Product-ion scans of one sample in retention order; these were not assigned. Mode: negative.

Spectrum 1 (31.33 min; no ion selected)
m/z=906.600, I=92
m/z=880.300, I=92
m/z=873.500, I=100
m/z=870.400, I=93
m/z=860.500, I=92
m/z=854.100, I=92
m/z=848.000, I=92
m/z=844.200, I=92
m/z=826.000, I=96
m/z=819.100, I=93
m/z=808.100, I=93
m/z=753.100, I=92
m/z=745.600, I=92
m/z=743.100, I=92
m/z=735.700, I=93
m/z=725.600, I=93
m/z=719.500, I=92
m/z=713.100, I=93
m/z=708.300, I=92
m/z=700.600, I=92

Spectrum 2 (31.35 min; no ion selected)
m/z=911.300, I=86
m/z=905.200, I=86
m/z=901.400, I=86
m/z=891.400, I=86
m/z=875.100, I=86
m/z=855.200, I=86
m/z=839.000, I=86
m/z=832.900, I=86
m/z=830.100, I=86
m/z=829.100, I=86
m/z=812.900, I=86
m/z=800.400, I=86
m/z=774.100, I=86
m/z=766.700, I=86
m/z=764.200, I=86
m/z=746.900, I=86
m/z=746.100, I=100
m/z=740.500, I=86
m/z=710.800, I=91
m/z=700.800, I=86

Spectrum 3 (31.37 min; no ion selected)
m/z=916.100, I=99
m/z=890.300, I=99
m/z=886.300, I=99
m/z=880.000, I=99
m/z=877.500, I=100
m/z=860.100, I=99
m/z=850.200, I=99
m/z=841.400, I=100
m/z=835.000, I=99
m/z=824.000, I=99
m/z=817.900, I=99
m/z=807.600, I=99
m/z=797.700, I=100
m/z=787.800, I=100
m/z=771.600, I=99
m/z=769.000, I=99
m/z=741.600, I=99
m/z=726.500, I=99
m/z=717.700, I=99
m/z=715.400, I=100

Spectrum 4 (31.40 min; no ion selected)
m/z=918.300, I=99
m/z=901.000, I=100
m/z=884.600, I=99
m/z=882.200, I=99
m/z=872.100, I=99
m/z=858.800, I=99
m/z=846.000, I=99
m/z=839.700, I=99
m/z=818.800, I=99
m/z=803.600, I=99
m/z=792.600, I=99
m/z=773.700, I=99
m/z=766.300, I=100
m/z=756.500, I=99
m/z=753.900, I=99
m/z=750.300, I=99
m/z=746.600, I=99
m/z=726.700, I=98
m/z=717.900, I=99
m/z=714.300, I=99

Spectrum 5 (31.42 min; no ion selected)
m/z=912.200, I=97
m/z=905.900, I=97
m/z=899.800, I=96
m/z=869.800, I=97
m/z=867.300, I=97
m/z=856.300, I=97
m/z=843.800, I=97
m/z=840.000, I=97
m/z=833.600, I=96
m/z=827.500, I=97
m/z=814.700, I=96
m/z=807.600, I=96
m/z=787.500, I=96
m/z=767.600, I=96
m/z=758.700, I=98
m/z=755.100, I=97
m/z=742.900, I=100
m/z=731.500, I=96
m/z=725.100, I=97
m/z=722.500, I=97

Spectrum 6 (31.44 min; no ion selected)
m/z=917.000, I=99
m/z=911.700, I=99
m/z=908.100, I=100
m/z=880.800, I=99
m/z=864.500, I=99
m/z=838.500, I=99
m/z=818.400, I=99
m/z=808.600, I=100
m/z=802.300, I=99
m/z=788.800, I=99
m/z=776.300, I=99
m/z=772.400, I=99
m/z=763.600, I=99
m/z=752.600, I=99
m/z=722.800, I=99
m/z=719.100, I=99
m/z=717.600, I=99
m/z=707.700, I=99
m/z=706.600, I=100
m/z=701.400, I=99

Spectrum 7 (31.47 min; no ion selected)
m/z=908.500, I=100
m/z=902.200, I=100
m/z=883.200, I=99
m/z=873.400, I=99
m/z=866.000, I=99
m/z=857.200, I=99
m/z=836.200, I=99
m/z=830.000, I=99
m/z=817.500, I=99
m/z=806.500, I=99
m/z=783.900, I=99
m/z=780.300, I=100
m/z=774.100, I=99
m/z=767.800, I=99
m/z=764.100, I=99
m/z=761.700, I=99
m/z=759.300, I=99
m/z=744.100, I=99
m/z=721.800, I=99
m/z=705.600, I=99

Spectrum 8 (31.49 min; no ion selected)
m/z=911.100, I=92
m/z=883.800, I=92
m/z=877.500, I=92
m/z=874.900, I=92
m/z=855.200, I=92
m/z=851.500, I=92
m/z=845.000, I=92
m/z=838.800, I=92
m/z=831.500, I=92
m/z=795.600, I=92
m/z=791.700, I=92
m/z=782.900, I=92
m/z=779.200, I=92
m/z=775.300, I=92
m/z=771.900, I=92
m/z=762.100, I=92
m/z=755.700, I=93
m/z=743.200, I=92
m/z=727.000, I=92
m/z=703.800, I=100

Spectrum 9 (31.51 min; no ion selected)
m/z=911.500, I=100
m/z=901.700, I=99
m/z=875.400, I=99
m/z=869.400, I=99
m/z=865.600, I=99
m/z=856.700, I=99
m/z=849.500, I=99
m/z=839.400, I=99
m/z=836.800, I=99
m/z=833.200, I=100
m/z=813.500, I=99
m/z=794.400, I=99
m/z=789.600, I=100
m/z=777.200, I=99
m/z=773.400, I=99
m/z=760.900, I=99
m/z=741.100, I=99
m/z=737.100, I=99
m/z=730.800, I=100
m/z=704.600, I=100

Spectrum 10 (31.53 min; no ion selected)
m/z=913.900, I=94
m/z=910.300, I=94
m/z=886.500, I=94
m/z=877.700, I=94
m/z=874.100, I=94
m/z=860.300, I=94
m/z=834.100, I=94
m/z=820.600, I=93
m/z=818.100, I=93
m/z=814.300, I=94
m/z=807.900, I=94
m/z=805.400, I=94
m/z=789.200, I=93
m/z=769.300, I=94
m/z=758.300, I=94
m/z=745.900, I=94
m/z=735.700, I=100
m/z=733.200, I=94
m/z=722.200, I=94
m/z=715.700, I=94

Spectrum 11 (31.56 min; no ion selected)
m/z=895.200, I=98
m/z=891.600, I=98
m/z=882.700, I=98
m/z=875.500, I=98
m/z=871.700, I=98
m/z=841.900, I=98
m/z=835.500, I=98
m/z=822.000, I=98
m/z=805.700, I=98
m/z=799.400, I=98
m/z=790.600, I=98
m/z=789.500, I=98
m/z=779.500, I=98
m/z=769.600, I=98
m/z=743.500, I=98
m/z=740.500, I=100
m/z=724.700, I=98
m/z=713.700, I=98
m/z=707.400, I=98
m/z=703.900, I=98

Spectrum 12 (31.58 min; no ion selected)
m/z=919.200, I=92
m/z=899.400, I=91
m/z=893.300, I=91
m/z=889.500, I=91
m/z=879.600, I=91
m/z=869.700, I=91
m/z=850.900, I=91
m/z=833.700, I=91
m/z=823.600, I=92
m/z=785.200, I=91
m/z=767.800, I=91
m/z=765.400, I=92
m/z=759.000, I=91
m/z=758.000, I=92
m/z=756.600, I=100
m/z=731.800, I=91
m/z=729.200, I=92
m/z=721.800, I=91
m/z=711.900, I=92
m/z=701.900, I=91

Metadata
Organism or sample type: Homo sapiens
Sample: material: mammary epithelial stem-like cells; method: NL87 scan; strain: hMEC FL2
Study: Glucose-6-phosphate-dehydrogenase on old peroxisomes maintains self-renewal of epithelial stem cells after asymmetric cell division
